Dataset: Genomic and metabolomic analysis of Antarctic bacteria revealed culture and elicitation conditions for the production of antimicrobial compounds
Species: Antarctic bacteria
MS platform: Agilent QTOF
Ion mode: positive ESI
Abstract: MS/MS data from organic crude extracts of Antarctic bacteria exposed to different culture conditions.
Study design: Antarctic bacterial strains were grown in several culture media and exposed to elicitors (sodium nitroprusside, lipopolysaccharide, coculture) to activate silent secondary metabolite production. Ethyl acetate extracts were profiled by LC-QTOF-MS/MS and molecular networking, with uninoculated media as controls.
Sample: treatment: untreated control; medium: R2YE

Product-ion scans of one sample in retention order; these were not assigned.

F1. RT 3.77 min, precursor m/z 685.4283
685.4388 100

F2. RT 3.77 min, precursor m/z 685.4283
685.2322 1
685.4378 100

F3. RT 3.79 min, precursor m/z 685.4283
685.4364 100
685.5527 3
685.8587 1

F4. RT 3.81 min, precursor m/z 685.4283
681.4655 1
685.4364 100

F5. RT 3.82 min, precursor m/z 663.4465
57.0698 15
307.1111 3
327.0772 7
383.1402 17
439.2030 40
440.2009 12
441.2068 3
495.2685 100
496.2691 39
497.2700 4
551.3295 13
552.3297 6

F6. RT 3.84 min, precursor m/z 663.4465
57.0692 36
58.0737 5
77.0374 6
95.0821 3
251.0410 3
311.2872 4
327.0719 10
328.0793 3
341.2937 4
362.1454 4
363.1812 3
383.1389 18
384.1451 6
439.2038 51
440.2076 7
441.2002 9
495.2654 100
496.2702 35
497.2648 6
498.2729 5
551.3261 15
552.3274 10

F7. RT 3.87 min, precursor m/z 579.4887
57.0688 2
81.0671 3
85.1036 1
111.0765 1
564.5540 1
579.4958 100

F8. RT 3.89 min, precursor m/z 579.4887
284.1904 1
564.0771 2
576.0643 1
579.4949 100

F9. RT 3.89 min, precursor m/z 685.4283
683.1808 1
685.4338 100

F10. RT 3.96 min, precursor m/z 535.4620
253.2652 1
281.2875 8
281.6909 1
282.2782 3
296.1288 3
299.3020 12
535.4660 100

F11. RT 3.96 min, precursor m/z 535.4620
281.2955 31
282.2798 25
283.2882 5
297.8569 3
299.3049 80
300.3084 18
451.3566 3
535.4692 100

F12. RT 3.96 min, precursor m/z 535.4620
57.0695 4
61.0764 8
80.9510 5
85.1014 4
97.0997 4
190.0530 3
281.2980 9
282.2765 100
283.2802 15

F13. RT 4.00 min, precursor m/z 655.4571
226.9588 23
317.8937 15
454.8827 8
543.9354 12
655.4557 100

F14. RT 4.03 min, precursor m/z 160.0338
61.0081 5
69.0323 5
71.0479 5
101.0591 5
103.0380 11
103.0656 6
116.0468 100
117.0522 8
118.9529 3
160.0374 39

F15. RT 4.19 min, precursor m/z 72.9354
55.9350 35
56.0470 53
56.9419 29
72.9350 100

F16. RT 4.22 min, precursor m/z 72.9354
55.9328 28
56.9410 100
72.9376 64
